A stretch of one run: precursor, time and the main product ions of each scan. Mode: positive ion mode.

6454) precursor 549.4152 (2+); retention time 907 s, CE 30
strong (>30%): 117.0909 175.1330 233.1745 115.0755 101.0595
medium (5-30%): 87.0440 204.1540 291.2170 262.1967 157.1226 349.2573 99.0803 407.3019 108.0856 101.0964 771.7448 241.6885 102.0633 532.3866 118.0950 350.2615
weak (<5%): 848.6229 508.8207 311.8608 116.0784 82.4026 84.2979

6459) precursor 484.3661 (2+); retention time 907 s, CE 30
strong (>30%): 85.1013 89.0597 71.0859 133.0858
medium (5-30%): 87.0441 117.0907 177.1122 636.4131 578.3752 141.1637 694.4561 99.1166 101.0598 752.4993 175.1320 695.4666 69.0707 771.8374 561.3502 86.1045 103.0754 619.3917 83.0858
weak (<5%): 73.0290 790.7750 221.1388 115.5820 244.7758

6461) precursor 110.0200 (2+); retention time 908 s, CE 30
strong (>30%): 53.1384 185.9335 122.8527 123.8492 98.4414 54.1950

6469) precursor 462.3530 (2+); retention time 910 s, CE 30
strong (>30%): 85.1014 89.0598 71.0860 133.0860
medium (5-30%): 68.0033 117.0910 87.0441 592.3858 650.4298 517.3218 141.1638 97.4269 177.1124 99.1169 165.0913 651.4391 708.4746 534.3458 69.0705 83.0860 101.0595 101.0964 576.3713 199.2051 73.0290 772.1115 90.0629 849.8448 575.3647 95.0180 618.0013
weak (<5%): 86.1047 112.3415 459.2822 258.6715 107.0703

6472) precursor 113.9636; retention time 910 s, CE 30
strong (>30%): 92.1688 79.1906 65.6111 74.0391 55.5416 70.7811 78.3763 86.0027 94.8945

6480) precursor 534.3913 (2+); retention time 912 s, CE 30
strong (>30%): 101.0596 87.0441 117.0908 175.1334
medium (5-30%): 115.0751 233.1747 818.5704 291.2174 99.0802 133.0862 284.7068 122.6935 217.1450
weak (<5%): 83.2373 197.4297 400.8228 83.3914

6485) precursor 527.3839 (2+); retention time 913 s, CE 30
strong (>30%): 117.0909 115.0754 87.0439 175.1329 97.4248 233.1747
medium (5-30%): 89.0597 101.0962 73.0652 221.0804 97.0646 291.2152 108.0856 133.0861 157.1223 101.0593 349.2584 771.8904 79.6194 104.7544 108.2101 85.7474 73.5550

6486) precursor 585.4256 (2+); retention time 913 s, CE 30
strong (>30%): 117.0909 175.1329 115.0753 87.0441 89.0599 131.0704 233.1755 133.0854
medium (5-30%): 568.4498 157.1227 108.0857 97.0648 291.2159 99.0809 85.1014 241.6873 407.2993 103.0755 771.6905 171.1021 204.1532 101.0599 210.6222 104.9253 240.1625 994.7249 230.3918 212.1641 135.5439 212.6652 133.0766 142.2821 96.0517

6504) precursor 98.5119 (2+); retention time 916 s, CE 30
strong (>30%): 72.9376 56.9429 122.1964 58.1692 183.6317 90.9480 67.1428 65.4460 65.1102 74.9596

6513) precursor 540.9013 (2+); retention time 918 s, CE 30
strong (>30%): 117.0910 175.1324 87.0441 115.0752 233.1746
medium (5-30%): 108.0855 133.0856 99.0804 204.1548 89.0598 137.1068 262.1960 97.4267 291.2172 101.0962 157.1225 349.2591 523.4185 407.3017 85.1014 327.2012 367.2713 166.1272 173.1173 465.3454 524.4161 256.2631 116.0785 233.6751
weak (<5%): 797.7476 176.1362 309.2281 440.7322 108.5876 235.8387 138.3832

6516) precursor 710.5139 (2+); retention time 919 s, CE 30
strong (>30%): 117.0909 175.1328 115.0753 133.0858 233.1750
medium (5-30%): 710.5160 177.1120 101.0598 157.1224 291.2153 110.0363 193.0492 996.6985 99.0805 206.0573 283.1745 341.2163 880.6099 237.0750 1112.7812 764.5336 101.0961 938.6662 1054.7390 281.1015 110.5383 1170.8314 997.7004 241.6881 702.4975 822.5651
weak (<5%): 206.5596 407.3019 221.1382 118.0944 270.7104

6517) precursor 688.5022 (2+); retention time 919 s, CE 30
strong (>30%): 117.0909 175.1328 115.0752 133.0858
medium (5-30%): 233.1742 101.0596 157.1222 110.0360 99.0804 177.1119 193.0495 291.2171 97.0648 227.2005 1010.7089 119.0853 952.6716 1068.7452 206.0569 171.1379 894.6359 101.0958 131.0702 297.1906 349.2570 118.0940 239.1487 836.5944 149.0234 1126.7953 355.2314
weak (<5%): 134.0895 176.1361 241.6881 679.9747 116.0787

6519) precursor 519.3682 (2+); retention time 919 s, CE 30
strong (>30%): 87.0442
medium (5-30%): 115.0755 117.0912 175.1333 97.4230 203.1275
weak (<5%): 233.1747 99.0803 157.1225 395.2646 101.0962

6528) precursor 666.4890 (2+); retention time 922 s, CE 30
strong (>30%): 117.0910 175.1329 115.0753 233.1747
medium (5-30%): 133.0860 157.1224 99.0805 97.0646 966.6891 1024.7281 908.6414 97.4214 101.0961 241.6885 291.2157 195.1218 349.2599 101.0597 97.4282 177.1116 407.3028 110.0362 657.9735 159.1382 369.2465 253.1655 118.0942
weak (<5%): 270.7093 237.0756 850.6025 1083.7705 967.6942 1082.7777

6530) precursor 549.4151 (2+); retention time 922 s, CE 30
strong (>30%): 117.0910 175.1329 115.0753 87.0442 233.1750
medium (5-30%): 108.0858 99.0805 157.1224 101.0961 291.2178 262.1956 204.1538 97.0648 349.2583 137.1067 241.6884 407.3001 233.6767 465.3434 270.7077 79.0653 540.9024 159.1385 251.1843 320.2373 118.0942 532.3887 176.1364 81.0703
weak (<5%): 166.1275 262.6974 309.2286 234.1772 367.2687 212.6679 532.8946

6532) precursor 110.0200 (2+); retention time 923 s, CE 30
strong (>30%): 68.0536 67.7475 200.4928 105.8418

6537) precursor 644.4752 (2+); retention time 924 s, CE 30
strong (>30%): 117.0910 175.1327 115.0753 233.1755 89.0598
medium (5-30%): 133.0858 644.4801 101.0596 110.0362 291.2159 157.1232 99.0804 980.7239 806.5849 923.6639 101.0961 864.6329 118.0945 636.4676 922.6426 365.2546 177.1118 137.7494 159.1381 173.0203 193.0486
weak (<5%): 97.0651 404.8100

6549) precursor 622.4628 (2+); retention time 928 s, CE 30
strong (>30%): 117.0910 115.0754 175.1328 233.1753 87.0442
medium (5-30%): 89.0598 97.4233 99.0804 157.1225 101.0597 97.0648 212.6678 291.2160 101.0964 108.0858 133.0863 407.3010 270.7081 1062.5878 771.6196 110.0367 234.1787
weak (<5%): 1077.1245 492.4398 109.7401 118.0936 292.2182 114.6707 147.1021 112.0391 202.9121 196.9084

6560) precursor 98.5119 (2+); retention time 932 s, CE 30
strong (>30%): 67.8172
medium (5-30%): 72.9374 56.9427 184.5771 133.0118 67.8996 93.1738 72.8859 153.4799 161.4374 59.0093 92.7183 142.2259

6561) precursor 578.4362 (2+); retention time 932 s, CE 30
strong (>30%): 117.0909 115.0754 175.1328 233.1746
medium (5-30%): 87.0442 97.4276 99.0805 157.1228 291.2171 108.0856 101.0599 407.3029 97.4202 349.2587 848.6328 101.0960 118.0945 97.0648 173.1171 771.6780 569.9268 790.5864 935.2015 906.6635 176.1364 537.1541 232.4096 116.0787 283.6727
weak (<5%): 122.1871 111.7671

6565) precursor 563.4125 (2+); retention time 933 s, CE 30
strong (>30%): 87.0442 117.0910 115.0754
medium (5-30%): 101.0596 175.1332 233.1743 97.4251 97.0648 157.1225 101.0960 116.0786 99.0803 291.2159 771.7986
weak (<5%): 511.3528 264.2666 279.1788 349.2565 942.5005 876.6165 866.1776 159.1382 111.5116 234.1774 136.9958 284.7083 631.5733 500.8621 123.9097

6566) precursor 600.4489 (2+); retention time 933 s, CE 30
strong (>30%): 117.0910 175.1329 87.0442 115.0755 233.1752
medium (5-30%): 97.4236 89.0599 157.1227 291.2154 108.0855 237.0766 99.0806 407.2975 101.0959 133.0862 270.7085 465.3423 116.0785 137.1066 880.1863 255.1879 204.1536 99.5362 234.1779
weak (<5%): 97.0647 241.6864 387.2684 135.9697 107.4282 399.6530 771.5613

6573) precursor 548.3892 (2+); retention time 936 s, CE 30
strong (>30%): 87.0442
medium (5-30%): 117.0909 115.0755 175.1332 97.4239 157.1219 203.1292
weak (<5%): 233.1747 548.3889 101.0961

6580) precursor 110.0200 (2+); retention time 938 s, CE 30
strong (>30%): 96.2366 95.1381 173.7053 84.9029 54.1563 131.9140 166.9224 56.4076

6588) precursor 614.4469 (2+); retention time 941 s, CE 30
strong (>30%): 117.0909 175.1332 233.1739 97.4267 115.0752 87.0442 101.0598
medium (5-30%): 119.0853 99.0805 131.0705 349.2580 291.2159 157.1221 605.9362 771.5964 415.2510 101.0957 251.1860 108.0858 89.6224 919.9505 262.1959 137.6069 241.6884 767.3057 131.1192 148.0963 99.9948 89.0596 93.0300 199.5853 96.7561 94.8444

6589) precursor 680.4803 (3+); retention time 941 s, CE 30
strong (>30%): 663.4540 495.2662 551.3292 439.2031 607.3902
medium (5-30%): 664.4580 383.1392 175.1329 496.2693 608.3948 552.3320 680.4875 237.0757 440.2050 233.1752
weak (<5%): 206.0571 193.0497 327.0790 281.1009

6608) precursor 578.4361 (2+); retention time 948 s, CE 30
strong (>30%): 117.0909 175.1328 233.1750 87.0441 115.0752 108.0856
medium (5-30%): 157.1223 99.0804 291.2162 262.1953 101.0960 204.1547 349.2578 241.6885 97.4243 212.6667 407.2996 309.2273 367.2687 97.0647 320.2371 137.1068 270.7095 159.1382 262.6965 251.1856 465.3434
weak (<5%): 771.7665 215.1635 299.7302 523.3873 561.4101 204.6551 569.9199 848.6256 498.3630

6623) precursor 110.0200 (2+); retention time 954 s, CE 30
strong (>30%): 97.5663 74.3053 69.6215 59.3178 97.4266 144.3738 70.7313

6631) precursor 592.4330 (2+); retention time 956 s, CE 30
strong (>30%): 87.0442 117.0910 115.0754 175.1327
medium (5-30%): 233.1747 157.1225 99.0806 101.0598 97.4220 133.0857 97.0648 284.7066 89.0599 97.4284 291.2183 261.1696 101.0962 1105.4220 203.1275
weak (<5%): 232.0413 569.9637 221.8009 452.1389 461.1745 349.5080 121.5838 128.4577 177.1125

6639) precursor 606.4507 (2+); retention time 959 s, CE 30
strong (>30%): 115.0754 117.0910
medium (5-30%): 87.0440 175.1330 97.0646 233.1749 97.4265 99.0804 157.1227 133.0858 97.4200 89.0598 101.0963 606.4537 564.3964 1133.5267
weak (<5%): 164.8007 923.3314 1016.7464 116.0784 173.1178 303.9133

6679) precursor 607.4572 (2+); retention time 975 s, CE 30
strong (>30%): 117.0910 233.1745 175.1327 87.0441 115.0754
medium (5-30%): 291.2179 262.1953 99.0805 97.4233 101.0960 204.1539 157.1224 299.7307 241.6879 212.6669 349.2582 270.7084 465.3442 108.0859 599.4408 407.3005 598.9472 906.6557 251.1855 320.2385 328.7498 166.1274 848.6260 97.0647 425.3097 790.5984 279.7141 935.3591 523.3846 159.1378 607.4518

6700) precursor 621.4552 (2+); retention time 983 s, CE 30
strong (>30%): 87.0442 117.0911 97.4228 115.0754
medium (5-30%): 99.0807 291.2166 175.1332 233.1752 771.5717 135.5100 135.6153 141.2027 194.6383 195.7893

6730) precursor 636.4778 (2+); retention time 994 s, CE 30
strong (>30%): 117.0910 175.1326 233.1754 115.0753 97.4242
medium (5-30%): 157.1225 99.0804 204.1538 291.2165 101.0962 241.6878 270.7084 349.2621 628.4658 627.9635 108.0859 465.3423 407.2998 262.1956 97.0649 248.4121 367.2685 314.6937 537.6373 176.1371 128.5748 904.0032 163.0474 142.9203 154.5034 124.6600 142.1586

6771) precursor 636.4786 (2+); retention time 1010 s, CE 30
strong (>30%): 117.0910 175.1330 233.1753 115.0754 291.2163 262.1953
medium (5-30%): 349.2583 99.0805 157.1224 101.0961 108.0859 97.4226 241.6883 270.7086 204.1542 407.2988 137.1066 212.6674 299.7299 159.1377 627.9677 320.2384 964.7109 367.2711 328.7511 309.2278 771.4730 97.0645 889.8170 231.1607 251.1857 1187.8080 204.6553 976.2810 233.6774 285.7684

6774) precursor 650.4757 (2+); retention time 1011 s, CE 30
strong (>30%): 117.0910 175.1328 115.0754 233.1753 97.4273 157.1225 227.2013
medium (5-30%): 108.0856 99.0805 241.6877 291.2175 650.4729 771.4034 395.2623 1024.3560 101.0962 293.7127 222.9040 159.1380 280.6683 384.7587 641.9674 617.3812 925.3586 209.7345 143.1136 101.9948 152.3867 153.1796

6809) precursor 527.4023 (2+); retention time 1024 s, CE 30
strong (>30%): 89.0596 133.0858 97.4262
medium (5-30%): 518.8875 177.1120 85.1013 87.0439 390.2101 117.0906 80.5353 520.4249 775.6439 519.3882 80.0547 243.1511 119.9486 251.6656 265.1636 169.0725 236.2793 258.8096 164.5801 169.1501 235.3295 165.0565

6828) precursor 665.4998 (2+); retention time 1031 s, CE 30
strong (>30%): 117.0909 175.1330 233.1751 115.0756
medium (5-30%): 291.2182 157.1225 262.1959 241.6881 99.0804 270.7084 108.0856 407.3001 204.1533 101.0960 465.3405 964.7094 176.1364 349.2601 656.9839 212.6664 97.0648 367.2690 159.1380 320.2345 309.2270 299.7314 133.0858 1022.7463 262.6960 204.6566 657.4870 110.0353 665.4946 906.6639 233.1545 137.1065

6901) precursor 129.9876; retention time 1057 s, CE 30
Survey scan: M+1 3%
strong (>30%): 71.0099 52.1449 115.6909 109.0347 71.6522 117.0246

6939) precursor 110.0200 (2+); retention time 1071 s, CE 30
strong (>30%): 70.6027 184.5774 60.4968 82.9312 148.8682 65.5134 70.6063 163.8189 120.4609 65.8888 170.7684 57.1588

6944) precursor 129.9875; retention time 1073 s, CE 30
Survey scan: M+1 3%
strong (>30%): 70.7138 71.0084 108.5685 74.8141 125.8971

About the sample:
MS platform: Thermo Scientific Q Exactive Plus
